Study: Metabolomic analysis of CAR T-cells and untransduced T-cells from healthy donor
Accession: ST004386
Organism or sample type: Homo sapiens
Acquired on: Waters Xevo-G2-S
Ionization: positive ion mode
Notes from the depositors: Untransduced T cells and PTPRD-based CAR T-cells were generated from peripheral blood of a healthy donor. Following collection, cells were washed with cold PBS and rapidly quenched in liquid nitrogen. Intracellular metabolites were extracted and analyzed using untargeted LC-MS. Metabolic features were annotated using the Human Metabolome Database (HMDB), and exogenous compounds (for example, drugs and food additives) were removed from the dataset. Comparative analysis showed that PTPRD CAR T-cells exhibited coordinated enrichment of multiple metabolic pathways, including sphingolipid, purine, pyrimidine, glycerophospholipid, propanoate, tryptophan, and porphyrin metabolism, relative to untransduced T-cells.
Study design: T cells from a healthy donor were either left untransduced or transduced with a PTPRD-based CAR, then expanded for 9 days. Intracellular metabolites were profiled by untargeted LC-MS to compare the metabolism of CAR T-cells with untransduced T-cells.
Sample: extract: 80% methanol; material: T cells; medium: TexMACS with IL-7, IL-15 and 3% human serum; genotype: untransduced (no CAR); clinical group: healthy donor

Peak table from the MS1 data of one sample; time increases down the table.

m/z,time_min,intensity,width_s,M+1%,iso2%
892.727,16.94,9.2e4,4,-,-
818.686,16.94,7.1e4,20,-,-
450.849,16.94,6.5e4,30,-,-
428.835,16.94,6.1e4,28,-,-
856.617,16.94,5.4e4,33,-,-
391.360,16.94,4.6e4,6,-,-
657.414,16.94,3.7e4,31,-,-
325.297,16.94,3.3e4,14,-,-
900.649,16.94,3.1e4,9,-,-
957.709,16.96,2.3e5,4,47,-
509.886,16.96,2.2e5,4,-,-
487.872,16.96,2.0e5,4,-,-
531.901,16.96,2.0e5,5,-,-
1001.738,16.96,1.8e5,4,49,-
952.756,16.96,1.5e5,4,-,-
973.692,16.96,1.3e5,4,-,-
1045.767,16.96,1.3e5,5,-,-
996.786,16.96,1.1e5,4,-,-
1017.719,16.96,1.1e5,6,-,-
1040.816,16.96,8.4e4,4,-,-
980.788,16.96,6.5e4,4,-,-
529.422,16.96,6.4e4,4,-,-
520.356,16.96,6.3e4,3,-,-
789.510,16.96,2.8e4,6,-,-
745.475,16.96,2.8e4,6,-,-
578.411,16.97,2.5e5,4,-,-
556.394,16.97,2.4e5,4,64,-
508.418,16.97,2.3e5,5,-,-
600.424,16.97,2.1e5,4,65,-
378.385,16.97,2.0e5,13,20,-
622.445,16.97,1.9e5,5,61,-
553.917,16.97,1.6e5,7,-,-
575.930,16.97,1.6e5,4,-,-
597.946,16.97,1.5e5,3,-,-
644.456,16.97,1.5e5,5,-,-
371.283,16.97,1.4e5,33,30,-
509.439,16.97,1.4e5,6,-,-
619.960,16.97,1.2e5,4,-,-
643.455,16.97,1.0e5,4,-,-
1089.797,16.97,9.0e4,4,-,-
